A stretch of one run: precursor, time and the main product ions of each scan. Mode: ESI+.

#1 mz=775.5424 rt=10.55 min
95.055 (4), 104.074 (5), 120.936 (16), 132.073 (5), 145.972 (5), 163.984 (28), 184.051 (11), 267.071 (10), 307.283 (7), 414.267 (5), 463.216 (14), 611.540 (5), 633.520 (23), 634.529 (9), 663.407 (6), 664.408 (5), 731.503 (54), 732.508 (14), 733.506 (4), 772.573 (32), 773.572 (29), 775.540 (100)

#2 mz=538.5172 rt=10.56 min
252.253 (13), 253.255 (3), 264.253 (100), 265.256 (22), 266.259 (2), 282.265 (17), 283.267 (4), 520.504 (2), 536.610 (6)

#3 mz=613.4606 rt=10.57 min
107.054 (2), 119.055 (2), 147.089 (2), 149.104 (2), 177.106 (2), 309.204 (6), 325.203 (2), 326.200 (2), 327.216 (3), 355.215 (10), 357.229 (13), 358.236 (2), 359.215 (2), 435.329 (2), 513.388 (3), 555.427 (2), 560.500 (2), 592.595 (3), 610.489 (25), 610.592 (2), 611.464 (67), 613.461 (100)

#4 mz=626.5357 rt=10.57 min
84.994 (11), 99.011 (15), 121.071 (2), 144.075 (4), 159.091 (2), 195.154 (3), 297.191 (3), 311.208 (7), 341.199 (3), 367.215 (7), 371.210 (2), 371.245 (2), 541.009 (2), 560.499 (70), 561.502 (19), 565.454 (4), 567.462 (3), 623.031 (13), 623.464 (100), 624.030 (2), 624.467 (53), 626.535 (82)

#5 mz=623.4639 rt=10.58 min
84.993 (6), 99.011 (7), 311.207 (4), 331.945 (3), 351.948 (3), 363.273 (5), 364.281 (9), 367.214 (7), 393.961 (4), 415.962 (4), 455.983 (5), 475.991 (6), 477.983 (10), 540.004 (23), 541.004 (3), 558.017 (10), 560.499 (15), 565.458 (3), 620.530 (19), 621.447 (26), 621.538 (7), 623.463 (100)

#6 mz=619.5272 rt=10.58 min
187.124 (3), 331.941 (4), 335.249 (4), 363.279 (34), 364.282 (9), 367.224 (3), 393.961 (7), 413.973 (4), 415.968 (4), 455.982 (4), 475.991 (8), 477.984 (9), 540.004 (28), 541.007 (4), 557.455 (4), 558.012 (11), 558.443 (3), 560.505 (16), 561.501 (4), 616.487 (6), 617.482 (12), 619.528 (100)

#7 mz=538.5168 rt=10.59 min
252.253 (11), 264.253 (100), 265.256 (19), 282.265 (17), 283.266 (4), 536.611 (8)

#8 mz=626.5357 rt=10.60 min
84.994 (7), 99.011 (12), 144.076 (3), 239.219 (3), 257.232 (3), 297.191 (3), 309.204 (4), 311.210 (8), 367.214 (7), 369.228 (3), 370.288 (3), 371.247 (5), 559.471 (3), 560.500 (40), 561.501 (13), 565.453 (5), 567.471 (3), 623.031 (14), 623.462 (100), 624.042 (5), 624.466 (57), 626.536 (83)

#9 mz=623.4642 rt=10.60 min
84.993 (8), 99.012 (10), 311.210 (6), 363.276 (6), 364.280 (5), 367.217 (7), 369.230 (4), 393.961 (6), 413.966 (5), 455.985 (6), 475.985 (6), 477.984 (12), 540.004 (31), 541.006 (5), 558.014 (12), 560.499 (7), 563.439 (3), 565.455 (5), 620.534 (18), 621.449 (98), 621.536 (7), 623.464 (100)

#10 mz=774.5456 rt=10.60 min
104.074 (14), 120.937 (34), 145.972 (15), 163.984 (60), 184.052 (23), 261.094 (15), 307.288 (11), 423.355 (9), 463.216 (23), 464.220 (7), 611.539 (11), 633.519 (39), 634.526 (15), 669.482 (15), 670.489 (8), 731.499 (100), 732.506 (47), 733.509 (10), 770.633 (7), 771.560 (39), 772.573 (86), 774.545 (94)

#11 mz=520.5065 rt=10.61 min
105.040 (5), 252.250 (8), 264.253 (100), 265.256 (23), 267.159 (6), 282.258 (9), 282.281 (9), 333.155 (6), 502.494 (6), 517.315 (5), 517.369 (11), 518.354 (7), 518.448 (17)

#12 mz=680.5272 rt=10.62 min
84.993 (2), 138.027 (2), 325.202 (3), 360.276 (17), 361.279 (4), 362.295 (5), 399.244 (5), 424.278 (37), 425.280 (9), 426.296 (2), 545.490 (4), 609.485 (3), 610.486 (3), 613.478 (5), 614.483 (2), 616.528 (29), 617.533 (12), 618.531 (2), 677.447 (2), 677.522 (4), 678.547 (3), 680.526 (100)

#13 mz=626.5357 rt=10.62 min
84.993 (9), 99.011 (15), 123.088 (3), 297.190 (4), 311.211 (10), 367.214 (3), 369.232 (16), 370.240 (3), 371.211 (4), 371.243 (7), 560.502 (11), 561.507 (3), 563.454 (3), 565.458 (6), 566.465 (4), 567.467 (4), 569.478 (4), 623.033 (14), 623.464 (36), 624.032 (5), 624.468 (16), 626.535 (100)

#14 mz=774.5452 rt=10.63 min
104.076 (9), 120.937 (23), 145.972 (10), 163.985 (64), 184.052 (23), 261.092 (25), 307.287 (15), 391.274 (12), 423.359 (9), 463.217 (26), 464.222 (7), 609.479 (8), 611.540 (9), 633.524 (31), 634.525 (18), 669.485 (16), 731.501 (92), 732.506 (52), 733.509 (10), 771.562 (34), 772.572 (97), 774.545 (100)

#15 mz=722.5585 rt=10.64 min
104.075 (22), 105.078 (1), 109.069 (1), 132.074 (7), 133.076 (1), 184.052 (1), 187.124 (1), 297.269 (1), 317.089 (1), 336.317 (1), 466.305 (2), 469.312 (4), 472.373 (1), 608.416 (2), 661.479 (1), 664.541 (1), 666.555 (5), 685.451 (2), 686.432 (1), 719.544 (3), 720.544 (6), 722.558 (100)

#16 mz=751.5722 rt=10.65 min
105.041 (1), 109.071 (1), 129.027 (1), 133.072 (1), 135.087 (1), 149.105 (1), 203.159 (1), 269.211 (1), 294.301 (1), 307.287 (1), 361.264 (10), 362.267 (2), 367.195 (1), 392.285 (3), 393.285 (1), 469.310 (3), 611.541 (1), 612.542 (1), 709.526 (1), 748.582 (1), 749.578 (2), 751.573 (100)

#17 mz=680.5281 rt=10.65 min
138.025 (2), 275.112 (2), 325.202 (10), 326.208 (3), 360.277 (13), 361.282 (4), 362.293 (6), 423.305 (1), 424.279 (34), 425.282 (8), 426.280 (2), 545.488 (3), 609.487 (12), 610.487 (3), 616.528 (34), 617.531 (12), 618.535 (3), 677.449 (4), 677.534 (4), 678.464 (3), 678.551 (3), 680.526 (100)

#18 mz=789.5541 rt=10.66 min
207.083 (2), 217.065 (1), 233.063 (1), 235.079 (2), 279.073 (10), 280.075 (1), 297.086 (5), 298.082 (1), 353.148 (1), 617.402 (3), 618.409 (2), 674.464 (1), 675.465 (1), 677.426 (5), 678.424 (2), 729.531 (9), 730.534 (5), 731.532 (1), 786.059 (2), 786.586 (16), 787.593 (13), 789.554 (100)

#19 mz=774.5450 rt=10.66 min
104.076 (16), 120.936 (28), 163.984 (50), 183.041 (14), 184.052 (13), 261.093 (20), 307.288 (21), 335.210 (11), 391.274 (10), 423.358 (15), 463.217 (24), 611.540 (11), 633.523 (32), 634.523 (14), 669.486 (11), 731.501 (92), 732.503 (43), 733.513 (11), 771.566 (35), 771.625 (16), 772.572 (100), 774.551 (91)

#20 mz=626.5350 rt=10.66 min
84.993 (14), 99.011 (13), 144.074 (4), 192.091 (6), 239.220 (4), 309.207 (5), 311.209 (11), 341.197 (3), 369.231 (55), 370.235 (14), 541.013 (4), 559.469 (3), 560.488 (5), 563.437 (3), 565.457 (6), 566.459 (5), 567.462 (4), 623.028 (15), 623.460 (18), 624.038 (4), 624.472 (10), 626.535 (100)

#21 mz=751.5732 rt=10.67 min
104.077 (1), 133.074 (1), 269.210 (1), 361.264 (5), 362.269 (1), 392.285 (2), 469.311 (3), 470.312 (1), 748.583 (1), 749.573 (2), 751.573 (100)

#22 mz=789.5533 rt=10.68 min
189.069 (1), 207.081 (2), 233.063 (2), 235.080 (3), 251.074 (1), 261.060 (2), 279.073 (13), 280.076 (2), 297.084 (8), 353.153 (2), 505.274 (1), 617.404 (5), 618.406 (2), 674.471 (2), 677.424 (5), 678.426 (2), 729.532 (11), 730.534 (5), 731.537 (1), 786.589 (17), 787.592 (11), 789.553 (100)

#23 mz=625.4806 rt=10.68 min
84.994 (6), 99.012 (9), 192.091 (3), 273.170 (3), 309.205 (5), 311.207 (3), 369.231 (52), 370.235 (17), 371.246 (4), 393.962 (3), 527.409 (6), 540.003 (9), 558.016 (5), 559.467 (3), 563.438 (3), 565.457 (7), 566.457 (3), 567.470 (3), 622.031 (70), 623.031 (21), 623.465 (11), 625.480 (100)

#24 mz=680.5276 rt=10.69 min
84.993 (2), 138.024 (2), 144.077 (2), 325.208 (2), 360.277 (11), 361.282 (3), 362.293 (4), 424.280 (33), 425.283 (11), 426.289 (3), 545.487 (2), 609.482 (5), 610.491 (4), 611.466 (2), 616.526 (30), 617.534 (10), 618.525 (2), 677.459 (7), 677.528 (6), 678.469 (3), 678.554 (5), 680.526 (100)

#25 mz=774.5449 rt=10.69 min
104.076 (14), 120.937 (25), 132.073 (7), 145.972 (12), 163.984 (71), 183.041 (17), 184.052 (20), 307.288 (17), 463.221 (17), 464.221 (8), 591.436 (9), 612.548 (8), 633.523 (39), 634.526 (20), 669.490 (9), 731.501 (100), 732.501 (53), 733.507 (16), 771.564 (30), 771.635 (17), 772.570 (79), 774.549 (92)

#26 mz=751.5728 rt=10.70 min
133.072 (1), 147.090 (1), 203.159 (1), 294.305 (1), 307.285 (1), 361.264 (7), 362.268 (1), 392.284 (2), 469.308 (3), 470.312 (1), 611.535 (1), 709.537 (1), 748.572 (2), 749.577 (3), 751.572 (100)

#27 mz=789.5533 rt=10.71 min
189.069 (1), 207.082 (2), 217.067 (1), 233.063 (1), 235.079 (3), 251.076 (2), 261.059 (2), 279.073 (15), 280.074 (3), 297.085 (9), 305.161 (1), 353.149 (2), 617.403 (4), 618.408 (1), 674.461 (2), 677.429 (5), 729.529 (10), 730.536 (4), 731.536 (2), 786.590 (14), 787.593 (11), 789.552 (100)

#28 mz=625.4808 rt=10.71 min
84.993 (6), 99.011 (17), 311.208 (6), 369.231 (13), 370.236 (5), 455.985 (3), 475.988 (3), 477.985 (6), 527.404 (4), 540.001 (13), 541.008 (3), 558.015 (7), 559.466 (6), 563.440 (3), 564.443 (3), 565.456 (10), 566.462 (5), 567.466 (4), 622.029 (81), 623.033 (21), 623.465 (14), 625.481 (100)

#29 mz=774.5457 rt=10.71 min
97.068 (9), 104.074 (11), 120.937 (29), 145.972 (10), 163.984 (57), 183.040 (12), 184.051 (19), 307.287 (16), 445.265 (12), 463.214 (19), 591.432 (12), 592.438 (8), 611.541 (12), 612.541 (9), 633.525 (36), 634.525 (19), 731.501 (100), 732.503 (43), 733.514 (11), 771.565 (29), 772.572 (72), 774.545 (93)

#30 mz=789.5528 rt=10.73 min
207.082 (1), 233.064 (4), 235.081 (1), 251.076 (3), 261.060 (2), 279.072 (16), 280.076 (3), 297.084 (14), 298.085 (2), 353.148 (3), 505.274 (2), 617.401 (3), 618.405 (1), 674.468 (1), 677.426 (3), 678.436 (2), 729.530 (11), 730.534 (5), 731.537 (2), 786.587 (11), 787.590 (8), 789.553 (100)

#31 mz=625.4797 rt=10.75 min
84.994 (11), 99.011 (11), 209.168 (5), 311.211 (10), 369.230 (6), 371.245 (3), 393.960 (6), 475.991 (5), 477.985 (7), 527.403 (4), 540.001 (17), 541.010 (4), 558.020 (6), 559.466 (5), 563.445 (4), 565.457 (7), 566.460 (5), 567.460 (4), 622.029 (100), 623.032 (30), 623.470 (13), 625.481 (45)

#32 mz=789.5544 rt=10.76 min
187.053 (1), 205.066 (1), 207.083 (1), 215.051 (1), 233.063 (6), 251.075 (4), 261.059 (4), 279.072 (27), 280.077 (6), 297.084 (20), 298.088 (4), 299.089 (1), 353.152 (3), 617.405 (4), 677.424 (4), 678.449 (2), 729.530 (9), 730.534 (4), 731.533 (2), 786.590 (7), 787.588 (5), 789.552 (100)

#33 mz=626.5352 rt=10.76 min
84.993 (11), 99.011 (17), 191.158 (2), 239.220 (3), 311.209 (7), 312.211 (3), 341.198 (2), 343.211 (3), 369.230 (5), 370.284 (2), 371.243 (3), 559.464 (5), 563.445 (3), 565.453 (3), 567.464 (3), 607.460 (3), 623.033 (11), 623.464 (7), 624.034 (5), 624.466 (4), 624.525 (6), 626.536 (100)

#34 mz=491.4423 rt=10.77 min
79.019 (9), 81.033 (16), 83.051 (10), 85.067 (24), 93.037 (6), 95.052 (18), 107.054 (16), 109.070 (11), 113.065 (66), 114.066 (6), 121.073 (10), 141.099 (16), 147.092 (5), 165.103 (56), 166.106 (7), 193.141 (5), 217.173 (20), 235.186 (32), 253.201 (100), 254.204 (23), 325.202 (7), 489.425 (9)

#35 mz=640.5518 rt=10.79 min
84.993 (13), 99.012 (2), 109.070 (2), 117.025 (1), 121.070 (2), 144.075 (3), 151.123 (2), 177.140 (5), 193.140 (2), 195.153 (6), 267.252 (1), 285.264 (3), 295.177 (4), 297.193 (21), 298.196 (4), 323.207 (2), 356.268 (1), 383.242 (1), 385.228 (2), 637.489 (8), 638.536 (27), 640.552 (100)

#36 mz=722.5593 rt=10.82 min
72.992 (1), 104.075 (18), 105.078 (2), 132.074 (9), 149.070 (1), 178.086 (2), 181.025 (1), 184.048 (1), 253.054 (1), 383.354 (1), 466.311 (1), 472.355 (1), 587.466 (1), 666.532 (1), 685.426 (1), 719.555 (2), 720.545 (2), 720.605 (1), 722.558 (100)

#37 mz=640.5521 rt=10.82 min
84.993 (14), 95.053 (2), 97.067 (2), 99.012 (1), 109.071 (1), 123.087 (2), 144.076 (2), 151.122 (1), 157.027 (2), 177.142 (4), 195.152 (8), 267.254 (3), 295.177 (5), 297.193 (19), 298.198 (5), 323.209 (1), 353.199 (3), 356.268 (2), 385.230 (1), 637.485 (13), 638.535 (26), 640.550 (100)

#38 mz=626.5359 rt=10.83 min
84.993 (11), 99.011 (6), 144.075 (2), 191.158 (3), 209.170 (3), 239.218 (2), 257.230 (2), 297.195 (2), 311.210 (15), 312.216 (3), 341.196 (2), 369.231 (3), 370.288 (2), 371.247 (4), 563.438 (4), 565.459 (2), 567.468 (2), 623.028 (4), 623.467 (6), 624.470 (5), 624.523 (4), 626.536 (100)

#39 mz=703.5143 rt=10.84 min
286.132 (1), 304.142 (1), 322.154 (1), 350.150 (1), 367.125 (1), 434.283 (1), 461.243 (1), 462.282 (1), 479.256 (4), 480.261 (1), 591.385 (15), 592.389 (5), 593.396 (1), 701.541 (1), 703.513 (100)

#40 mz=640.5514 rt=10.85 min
84.993 (16), 97.067 (2), 99.011 (2), 111.086 (2), 121.072 (2), 135.089 (2), 144.075 (3), 177.140 (4), 178.146 (2), 195.154 (5), 267.253 (3), 285.263 (2), 295.178 (5), 297.192 (23), 298.197 (5), 353.198 (11), 354.204 (3), 356.273 (3), 637.482 (38), 638.485 (29), 638.533 (30), 640.551 (100)

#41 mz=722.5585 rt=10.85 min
86.061 (1), 104.075 (25), 105.075 (3), 132.074 (9), 163.050 (1), 178.082 (2), 181.026 (4), 209.063 (2), 235.043 (2), 253.055 (10), 309.118 (3), 327.131 (2), 441.255 (1), 466.311 (2), 586.514 (4), 587.516 (3), 685.431 (1), 719.496 (3), 719.555 (4), 720.550 (2), 720.576 (3), 722.558 (100)

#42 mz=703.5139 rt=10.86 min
190.102 (1), 286.130 (1), 304.141 (1), 322.154 (1), 350.147 (1), 434.287 (1), 462.281 (1), 479.256 (4), 480.260 (1), 591.386 (16), 592.389 (6), 593.392 (1), 647.445 (1), 701.526 (1), 703.513 (100)

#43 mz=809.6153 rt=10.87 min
527.352 (1), 806.628 (1), 806.700 (1), 807.629 (1), 809.615 (100)

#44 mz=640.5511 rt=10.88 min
84.993 (14), 95.053 (3), 99.014 (4), 109.069 (2), 117.026 (3), 144.078 (3), 177.139 (4), 193.136 (3), 195.154 (5), 207.156 (2), 267.252 (2), 295.178 (3), 297.193 (19), 298.197 (3), 353.198 (24), 354.200 (8), 577.457 (3), 637.479 (100), 638.485 (58), 640.551 (81)

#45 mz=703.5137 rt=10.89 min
161.108 (1), 286.129 (1), 304.145 (1), 322.155 (1), 350.144 (1), 367.126 (1), 416.247 (1), 461.248 (1), 462.276 (1), 479.258 (4), 480.260 (1), 591.385 (17), 592.388 (6), 593.393 (1), 700.526 (1), 701.490 (1), 701.531 (1), 703.514 (100)

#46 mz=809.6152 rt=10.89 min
527.352 (2), 583.248 (1), 685.465 (1), 806.617 (1), 807.606 (1), 809.615 (100)

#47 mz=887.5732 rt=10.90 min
531.235 (10), 532.240 (5), 549.248 (5), 550.249 (3), 559.233 (8), 560.239 (4), 590.250 (2), 591.259 (100), 592.263 (39), 593.266 (10), 608.260 (14), 609.269 (53), 610.275 (19), 611.278 (3), 820.630 (4), 869.560 (11), 870.567 (7), 885.651 (4), 887.575 (23)

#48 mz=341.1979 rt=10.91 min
109.033 (6), 283.194 (6), 297.326 (5), 298.301 (5), 339.184 (7), 341.198 (100)

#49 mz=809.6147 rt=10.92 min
128.115 (1), 184.054 (1), 226.933 (1), 369.337 (1), 383.360 (1), 395.309 (1), 527.350 (2), 555.230 (1), 583.256 (1), 584.264 (1), 685.470 (1), 744.544 (1), 806.607 (2), 806.717 (1), 807.581 (1), 807.699 (1), 809.615 (100)

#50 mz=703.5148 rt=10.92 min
121.070 (2), 147.091 (2), 227.167 (2), 255.194 (2), 293.088 (9), 294.092 (3), 352.248 (8), 369.193 (2), 409.379 (2), 416.252 (26), 417.256 (5), 444.314 (2), 479.257 (2), 551.327 (2), 591.385 (18), 592.391 (5), 644.556 (3), 645.505 (2), 700.542 (5), 701.507 (9), 701.545 (10), 703.513 (100)

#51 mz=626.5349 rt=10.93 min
84.993 (7), 97.067 (2), 99.011 (26), 133.072 (3), 191.156 (2), 239.216 (3), 257.230 (3), 299.186 (2), 309.211 (2), 311.209 (11), 312.213 (3), 355.068 (2), 555.437 (2), 557.460 (2), 565.460 (12), 566.455 (5), 567.462 (4), 623.035 (8), 623.465 (5), 624.029 (6), 624.513 (4), 626.536 (100)

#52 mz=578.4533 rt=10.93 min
196.074 (100), 197.077 (8), 323.190 (2), 578.452 (65)

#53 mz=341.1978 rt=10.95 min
105.040 (5), 339.179 (11), 341.198 (100)

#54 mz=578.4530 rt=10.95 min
196.073 (100), 197.076 (8), 324.353 (2), 513.426 (2), 575.366 (3), 575.411 (5), 575.464 (4), 576.358 (2), 576.415 (5), 576.502 (2), 578.454 (68)

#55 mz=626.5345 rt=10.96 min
84.993 (10), 99.012 (25), 100.015 (4), 121.074 (2), 158.093 (3), 209.169 (3), 239.221 (3), 257.231 (2), 267.199 (2), 311.208 (8), 367.212 (2), 456.990 (2), 541.014 (3), 555.435 (2), 559.469 (2), 567.445 (3), 623.030 (9), 623.464 (3), 623.517 (4), 624.032 (3), 624.520 (9), 626.535 (100)

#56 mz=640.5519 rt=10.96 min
84.994 (10), 99.012 (4), 107.053 (2), 109.072 (2), 117.026 (3), 147.092 (3), 157.021 (2), 177.143 (3), 195.153 (7), 196.157 (2), 295.177 (3), 296.185 (2), 297.193 (20), 298.195 (3), 323.207 (3), 335.241 (2), 353.200 (10), 354.204 (4), 356.339 (2), 637.480 (21), 638.533 (30), 640.550 (100)

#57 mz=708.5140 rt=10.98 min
383.130 (2), 439.197 (15), 440.202 (3), 495.262 (86), 496.266 (29), 497.271 (5), 551.327 (97), 552.331 (38), 553.333 (8), 607.391 (100), 608.395 (44), 609.397 (7), 663.454 (85), 664.458 (37), 665.457 (9), 705.515 (2), 705.556 (2), 708.519 (3)

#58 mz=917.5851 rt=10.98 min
503.243 (7), 521.250 (9), 552.273 (16), 553.277 (5), 565.244 (17), 566.250 (6), 579.259 (40), 580.264 (18), 581.263 (5), 606.247 (8), 607.255 (29), 608.255 (11), 639.282 (75), 640.282 (30), 641.283 (7), 799.561 (10), 800.561 (5), 858.576 (5), 885.560 (43), 886.560 (30), 887.561 (10), 917.584 (100)

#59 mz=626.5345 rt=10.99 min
84.992 (10), 99.012 (22), 100.015 (2), 158.094 (2), 177.144 (3), 191.156 (2), 209.169 (2), 255.143 (2), 271.246 (2), 309.206 (2), 311.209 (13), 312.216 (2), 367.206 (2), 370.291 (3), 457.364 (4), 565.447 (2), 623.035 (13), 623.480 (3), 624.035 (6), 624.482 (2), 624.524 (7), 626.536 (100)

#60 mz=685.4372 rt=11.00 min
685.437 (100)

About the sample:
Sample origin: Sarcophyton glaucum
Instrument: maXis
Preparation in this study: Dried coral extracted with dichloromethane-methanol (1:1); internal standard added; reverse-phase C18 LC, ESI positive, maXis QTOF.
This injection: material: soft coral tissue, dried; genotype: clade D; latitude and longitude as deposited: 7.21 N, 134.38 E; method: C18 reverse phase, ESI positive, maXis; extract: dichloromethane-methanol (1:1)
Study: Sarcophyton coral samples from Palau
